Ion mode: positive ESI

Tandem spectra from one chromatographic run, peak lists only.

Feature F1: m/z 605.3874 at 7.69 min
# >20%
605.3882
# <20%
164.0146	199.1248	202.0793	204.1210	221.1407	232.0849	270.0710	287.1505	289.2236	311.2929	312.3011	354.3125	483.3745	509.3812	548.4066	571.4269	590.4370	595.3344	601.4367	601.7432	601.8832	602.4291	602.8307	602.9075	603.0662	603.3737	603.4966

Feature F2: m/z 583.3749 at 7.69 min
# >20%
583.3755
# <20%
80.9460	82.9456	83.0840	177.1152	181.1442	204.1880	283.1831	283.2698	309.1939	311.2948	311.8992	312.2995	367.3391	387.1752	441.1411	477.2179	485.3047	523.2620	530.3571	540.9653	544.2951	545.3173	558.0211	572.3723	572.8744	581.3600	581.8536

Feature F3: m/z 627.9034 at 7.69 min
# >20%
627.9023
# <20%
89.0581	113.0787	119.0854	125.0942	128.9597	135.1192	149.1317	187.1091	221.1349	232.1344	243.1587	243.9446	269.9354	285.2922	299.1567	309.1838	311.2858	312.2970	331.2256	410.3499	419.3084	612.8556	625.0410	625.3444	625.4365	625.8525	626.3796

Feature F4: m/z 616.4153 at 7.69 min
# >20%
133.0855	243.9442	245.9315	246.9212	247.9299	267.9419	269.9327	274.9276	285.9509	287.9440	291.9333	311.3006	331.9525	332.9351	349.9684	351.9637	393.9608	415.9884	455.9905	475.9998	477.9895	540.0042	558.0123	583.3804	613.3733	613.4190	613.4967	614.3942

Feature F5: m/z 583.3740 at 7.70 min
# >20%
583.3771
# <20%
89.0579	90.0636	99.1169	115.0747	133.0865	157.0499	177.1072	191.1138	221.1423	245.2065	267.2374	276.1561	282.2778	311.2933	312.3057	313.3031	322.1145	391.2177	485.3524	526.2638	529.5617	558.0176	572.3699	579.8799	580.3694	581.3608	581.8569

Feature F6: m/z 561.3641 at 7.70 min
# >20%
559.3420	561.3611
# <20%
89.0579	138.0540	188.0999	196.1311	221.1391	235.0089	243.1447	288.1013	295.2204	298.1685	305.1685	307.1617	311.2930	312.3045	313.1246	319.1830	330.2469	468.2651	496.2051	531.8574	553.2182	557.8406	558.3247	558.4028	559.4524	559.8463

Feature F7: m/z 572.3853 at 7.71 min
# >20%
97.0978	99.1168	141.1660	239.1525	253.1557	311.2915	312.2967	313.2983	405.9967	411.2762	441.2525	513.4062	554.3055	569.0444	569.2037	569.3431	569.3912	569.4294	570.3972
# <20%
221.1338	283.2652	303.9509	312.1424	343.0658	444.2549	457.3466	569.8721	572.3900

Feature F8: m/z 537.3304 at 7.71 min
# >20%
124.0789	173.0845	311.2935	535.3701	537.3353
# <20%
80.9460	90.9754	133.0878	135.0149	141.1607	210.1171	249.0513	304.8015	312.2938	312.3357	351.2523	353.2286	371.2228	373.2358	406.2043	449.2949	469.0902	478.1371	479.3506	495.0453	507.3003	531.0858	535.4575

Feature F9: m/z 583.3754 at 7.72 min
# >20%
583.3733
# <20%
89.0565	158.9626	165.0912	221.1376	269.9454	280.9996	300.1780	311.2962	311.7625	312.3126	313.0308	313.2729	316.1658	331.9670	380.1059	391.9676	441.2311	442.7510	459.2646	503.2534	532.5103	554.3612	558.1074	580.3594	580.8828	581.3751	581.8575

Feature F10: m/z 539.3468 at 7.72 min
# >20%
311.2941	537.3437	539.3502
# <20%
83.0225	87.0406	99.0464	123.1159	135.0971	155.1007	157.1035	175.0742	177.1112	257.1866	271.9991	276.1554	281.2063	281.8422	309.3201	312.2985	327.7098	357.0642	361.6918	371.2231	395.7406	406.7581	421.2400	537.1600	537.8308

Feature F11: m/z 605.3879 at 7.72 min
# >20%
605.3856
# <20%
133.0842	138.1052	144.0938	144.9903	157.8992	161.1291	224.1171	243.1460	267.2670	279.2369	311.2826	312.2960	313.0220	331.2952	358.2419	415.2358	423.3620	424.2085	443.2419	534.8751	540.8441	545.3414	547.3359	574.2552	602.4113	603.4226	603.4437

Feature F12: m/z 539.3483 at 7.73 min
# >20%
539.3469
# <20%
80.9474	89.0571	133.0830	144.0864	171.1196	232.1314	245.0682	283.1800	283.2851	293.2235	311.2920	312.3017	313.2953	341.2023	353.0891	361.2745	413.7899	423.3568	429.7231	481.3370	487.2351	508.7884	511.3340	536.3794	536.9903	537.3426	537.8270

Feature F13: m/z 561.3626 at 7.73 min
# >20%
561.3596
# <20%
80.0544	141.0036	163.0205	167.0963	177.1074	180.1250	191.1366	196.8630	199.1218	233.1117	311.2967	313.3034	322.3442	336.9829	443.3853	536.8730	550.8661	557.1923	558.3480	558.4082	558.6794	558.8651	559.3322	559.3672	559.5266

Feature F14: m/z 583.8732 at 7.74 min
# >20%
311.2947	583.8782
# <20%
89.0572	119.0839	135.1015	137.0985	139.1537	156.1116	196.0935	221.1553	230.9181	258.1592	307.0310	311.2628	312.2987	377.2174	393.9705	409.3843	413.9664	425.3337	431.7937	439.3450	481.8605	522.3684	539.3609	581.2186	581.3572	581.8383

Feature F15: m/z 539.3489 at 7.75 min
# >20%
539.3505
# <20%
80.0544	81.0699	95.0834	101.0517	102.0666	114.1245	140.9007	199.1155	221.0295	243.1201	263.1450	294.9419	294.9664	311.2973	312.3007	334.1169	377.2189	399.2492	428.7679	444.9732	501.3814	508.2874	537.3370	537.3779	537.4410	537.8218

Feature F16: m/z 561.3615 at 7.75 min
# >20%
561.3600
# <20%
87.0391	89.0560	115.9632	125.0566	127.1485	162.0436	177.1206	215.0937	228.9384	233.0717	243.1516	283.1779	311.2895	312.3020	350.2685	406.2178	475.4482	495.4045	503.3144	517.8582	533.3511	548.4619	550.8821	558.3528	558.4055	559.3449	559.3780

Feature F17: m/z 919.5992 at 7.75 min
# >20%
919.5904
# <20%
135.1199	167.1031	203.0528	275.2700	281.1610	356.6986	453.1740	463.2041	490.7980	517.3484	532.7839	537.4843	561.3577	661.3298	728.4680	803.3068	804.5070	839.4241	855.3034	860.9465	873.9819	874.7888	885.5842	889.5642	915.6252	917.5975	917.6469

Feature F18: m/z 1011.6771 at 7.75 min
# >20%
1011.6818
# <20%
269.0414	285.1301	311.3009	333.2174	345.0187	432.2990	487.3447	565.3394	596.8935	665.9459	675.5046	702.4247	703.5065	728.3866	761.4438	779.4942	821.4539	835.3641	867.5142	892.7778	992.4564	1007.5859	1007.6648	1008.6624	1009.5821	1009.6782	1009.9437

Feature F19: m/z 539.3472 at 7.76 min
# >20%
539.3497
# <20%
93.0660	103.0718	111.0810	123.1147	132.0761	175.1311	186.9894	199.1327	227.2338	259.1605	269.1344	275.0952	283.2822	311.2946	329.1396	345.1460	353.2113	423.3508	459.2824	477.3189	481.2645	495.2758	515.9864	524.7815	528.3803	537.1971	537.3748

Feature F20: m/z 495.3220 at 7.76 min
# >20%
495.3223
# <20%
87.0540	116.0700	129.0866	177.1097	223.8839	270.0701	293.1389	311.2923	312.3051	313.3013	314.0648	358.9857	373.1904	424.8974	446.2754	453.0523	493.3109	493.3481

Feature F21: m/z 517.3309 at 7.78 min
# >20%
517.3325
# <20%
124.1202	133.0846	135.0000	275.1065	283.1714	311.2944	312.3112	341.2522	367.2571	417.8046	448.3443	457.2798	473.0772	479.2677	496.1443	504.7258	514.8191	515.3105	515.8097

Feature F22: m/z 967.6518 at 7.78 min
# >20%
967.6554
# <20%
86.0963	164.9333	268.1435	281.0686	281.1364	283.1510	311.3000	373.0799	471.3007	511.2459	555.3893	565.8274	639.2810	695.5268	716.9000	839.0609	849.6461	923.9116	933.5626	959.2797	963.6013	963.6575	963.7757	964.0607	964.6494	965.6227	965.7327

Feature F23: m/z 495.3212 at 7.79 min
# >20%
495.3197
# <20%
89.0567	102.0665	133.0850	135.1164	209.1186	226.1334	235.1587	243.1481	283.1695	311.2950	312.3022	354.1610	363.2098	419.2398	442.2142	453.3337	481.1758	492.8398	493.2300	493.3188	493.3651	493.4187	493.8145

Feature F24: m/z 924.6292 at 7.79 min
# >20%
924.6331
# <20%
115.9661	158.9867	169.0830	209.0071	341.9334	353.1843	359.1599	413.9374	439.8323	525.9707	551.1068	551.3062	637.4022	639.3511	708.4019	763.4310	789.9800	807.5121	851.0240	865.5995	920.6021	921.3539	921.5809	921.8761	922.0359	922.5812	923.0239

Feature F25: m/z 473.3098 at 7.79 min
# >20%
473.3073
# <20%
109.1050	132.9749	133.0873	135.0756	149.0965	162.1305	163.1347	207.2037	267.2519	268.2808	274.0072	309.1933	311.2968	340.2023	353.2187	359.0593	427.3639	456.3521	471.3254

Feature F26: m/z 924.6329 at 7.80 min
# >20%
924.6339
# <20%
160.0446	173.0843	181.1936	236.9613	239.1641	267.1260	308.2549	449.2692	453.2973	461.2473	486.3276	637.3763	639.3897	640.2668	655.3784	671.0233	680.0648	883.3751	885.4797	892.3475	908.3242	913.9833	920.6111	921.6057	922.0042	922.2091	922.6177

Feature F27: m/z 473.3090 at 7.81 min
# >20%
473.3075
# <20%
83.0842	89.0613	107.9642	161.1331	171.0900	175.0960	179.1111	189.1189	191.1815	214.9530	265.1069	294.9594	311.2378	331.2105	363.1678	401.2274	427.4094	428.3693	437.0045	446.2164	466.3158	470.3034

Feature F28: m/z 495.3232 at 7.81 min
# >20%
495.3259
# <20%
80.9454	119.0831	130.0957	161.0942	163.0307	201.1075	249.0587	270.9396	271.3084	311.2877	312.2901	383.2386	435.3328	453.3314	454.3362	477.2785	493.3386

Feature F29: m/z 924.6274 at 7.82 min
# >20%
924.6360
# <20%
151.1015	177.1115	200.0052	217.0659	311.2947	404.3410	512.7518	530.7964	541.0372	541.9575	565.9611	585.0501	590.3050	640.3677	699.4706	764.9467	784.4976	893.5882	894.4572	899.9667	920.5996	920.6451	921.6584	922.0148	922.0977	922.9213	922.9872

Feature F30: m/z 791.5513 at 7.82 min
# >20%
791.5472
# <20%
151.1469	177.1209	251.0872	255.1139	285.0238	296.1193	309.2888	311.2899	356.2666	469.3006	500.3373	507.2789	515.3689	603.5362	603.5919	691.4603	695.4059	707.2167	717.4147	718.4606	760.4415	771.4436	787.4693	787.5215	788.5266	789.5394	789.9866

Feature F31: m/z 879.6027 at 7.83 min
# >20%
879.6014
# <20%
135.1233	184.0765	221.1368	263.0946	307.1669	311.2847	312.2973	339.2515	347.2002	384.9696	397.2444	447.1901	569.3143	595.3338	657.8210	677.3171	715.5195	761.5015	796.5120	819.7852	839.1187	875.5650	875.6255	876.5668	877.0511	877.5643	878.1010

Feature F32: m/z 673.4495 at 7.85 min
# >20%
673.4485
# <20%
133.0738	176.1345	177.0876	185.0738	191.1319	217.1362	239.2443	247.1244	311.2832	313.2901	339.1910	356.2901	371.2727	389.1743	407.1930	448.3808	483.3753	512.2744	545.2562	575.4500	612.1954	615.4390	669.4583	669.9366	670.9163	671.3076	671.4464

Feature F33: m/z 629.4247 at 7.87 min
# >20%
629.4263
# <20%
85.1049	87.0455	106.9603	123.1117	125.0935	149.1076	157.1232	215.1300	217.1016	241.1692	253.1931	260.2102	302.1272	313.2531	319.1360	454.3484	508.3647	510.3885	525.3568	571.4206	572.4022	625.9071	626.8928	627.0441	627.4128	627.4637	627.8714

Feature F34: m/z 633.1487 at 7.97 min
# >20%
311.2924	633.1514
# <20%
152.9314	155.1003	213.1427	254.1424	270.9701	275.0943	300.0608	311.2532	311.3345	326.9812	343.3768	346.2178	356.0720	357.0590	373.1005	382.2918	446.1301	455.4247	584.4468	593.5117	600.2824	611.3486	630.0073	630.4249	631.4225	631.4851

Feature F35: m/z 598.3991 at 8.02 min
# >20%
598.4015
# <20%
133.0827	135.0892	144.0781	170.1569	173.0748	177.1112	208.0361	229.1456	245.9320	261.2203	283.2624	309.2588	325.1042	339.3232	340.3296	345.2164	371.1769	393.3848	440.3703	469.3443	513.3754	513.9904	519.5736	520.3277	595.3939	595.4370	596.6954

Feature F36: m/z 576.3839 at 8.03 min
# >20%
573.4246	576.3832
# <20%
81.0667	133.0865	177.1286	178.1108	181.1202	204.9326	219.0769	279.2157	325.2846	327.1867	337.3092	428.8434	439.2529	471.4284	479.2433	537.3030	543.4196	546.8669	549.2985	565.3918	572.4130	572.8645	574.2836	574.3946	574.4803

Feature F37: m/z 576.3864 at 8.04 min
# >20%
576.3856
# <20%
85.0998	92.0430	106.0849	169.1591	211.1128	232.1271	237.0033	237.9427	254.1405	261.1655	263.1709	290.1133	297.3244	298.2748	303.2502	305.1492	336.2536	438.9079	439.3517	460.1631	504.2210	512.4221	537.2990	543.8495	573.4227	573.4857	574.4243

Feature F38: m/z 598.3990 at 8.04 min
# >20%
598.3955
# <20%
98.9172	110.1015	133.0863	162.9047	164.1176	173.0805	199.1359	277.1890	286.9240	300.1007	305.9267	309.2724	311.2869	314.2431	321.0433	323.2459	327.2495	341.3451	353.1583	401.1951	432.0729	436.9609	477.3619	486.3236	555.4258	568.8828	587.8922

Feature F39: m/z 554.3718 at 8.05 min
# >20%
554.3748
# <20%
79.0568	80.0642	81.0716	89.0553	121.1011	149.0885	153.0862	177.1082	181.2111	199.1205	221.1362	265.1677	271.1518	282.7896	358.2556	363.2924	375.1060	403.8837	416.3589	521.3609	522.6529	535.4168	543.3815	543.8619	551.3282	551.3948	552.3979

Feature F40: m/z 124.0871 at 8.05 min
# >20%
124.0862
# <20%
123.0906

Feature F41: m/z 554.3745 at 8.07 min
# >20%
554.3722
# <20%
85.1002	112.0858	120.0830	129.0494	133.0875	161.1205	166.0935	168.1098	187.9846	199.1234	246.0186	265.1735	283.2649	307.8998	311.2089	352.7952	381.0948	391.1662	395.2194	427.2043	491.2860	506.0310	534.4825	539.3250	551.3915	551.8812	552.3998

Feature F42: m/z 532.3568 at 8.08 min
# >20%
532.3558
# <20%
83.0864	133.0827	148.9391	166.0928	177.1015	190.0438	232.1306	261.1442	302.8173	317.3197	338.8995	362.8059	367.2314	395.2215	407.8138	443.2943	455.3457	512.3966	528.0297	528.1584	528.3890	528.9252	529.2648	529.3879	530.4093

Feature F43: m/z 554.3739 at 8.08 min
# >20%
554.3730
# <20%
133.0892	177.1133	204.9656	206.9397	237.1003	245.1897	249.1685	309.2767	313.2637	335.1697	339.3223	349.9644	371.0846	378.1953	493.3885	520.8732	534.3468	535.5972	551.3954	551.8274	551.8967	552.3937

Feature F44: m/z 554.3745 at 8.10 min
# >20%
554.3716
# <20%
95.0499	177.1126	180.0954	188.0462	190.9207	192.0635	221.1375	287.0086	299.0616	300.3442	351.1361	384.9958	417.7377	429.0882	491.3220	507.2295	511.3373	515.3754	518.8594	533.4674	538.9714	551.3824	551.6385	552.3513	552.6785

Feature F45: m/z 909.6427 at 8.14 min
# >20%
909.6445
# <20%
229.0173	309.2755	371.1095	385.1952	406.2243	419.1565	421.0110	431.2865	456.2024	467.3538	470.2768	482.7248	494.2517	589.4157	599.4370	603.3090	616.1716	685.4075	703.4247	742.5301	827.8872	871.7543	905.4997	907.5964	907.7172

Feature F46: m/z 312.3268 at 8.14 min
# >20%
312.3264
# <20%
188.0696	230.9587	237.1038	270.0663	270.3051

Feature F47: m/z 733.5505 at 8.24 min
# >20%
107.9678	137.0737	158.9809	173.0890	201.0163	213.9872	262.1912	263.1231	284.2660	301.9115	331.1044	424.9604	425.2076	451.3800	452.2413	452.3810	475.2516	484.3660	491.3681	499.9056	637.8005	648.3591	730.4965	730.9871	731.4855

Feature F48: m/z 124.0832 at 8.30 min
# >20%
124.0854
# <20%
116.9679

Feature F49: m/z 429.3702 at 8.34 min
# >20%
429.3746
# <20%
80.9447	95.0835	119.0816	126.0843	148.1222	149.0849	157.1058	163.1484	171.1138	175.1425	190.8695	263.2693	264.2751	269.1902	293.1196	312.9293	337.2514	353.3304	367.1868	378.3208	393.3354	394.3616	399.7775	411.3616	427.2799	427.2946	427.3472

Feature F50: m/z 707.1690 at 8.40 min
# >20%
707.1654
# <20%
149.1317	184.0736	198.1827	206.0737	207.0368	264.1659	285.0030	297.0763	299.0561	335.2168	355.0782	371.1096	374.0999	383.3595	395.3046	403.3495	449.8949	505.6931	543.3571	567.3173	584.9818	628.6278	656.6016	688.2039	703.4534	704.5133	705.4836

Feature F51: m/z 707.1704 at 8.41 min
# >20%
707.1694
# <20%
195.1748	224.0724	225.0425	321.9698	342.0597	355.0658	358.0660	361.0239	371.1042	372.1045	379.1571	397.2341	412.2893	431.0626	470.7274	515.4342	525.2873	559.4506	592.0937	621.4307	631.2774	670.9839	682.0636	696.6212	703.4982	704.5508	705.4583
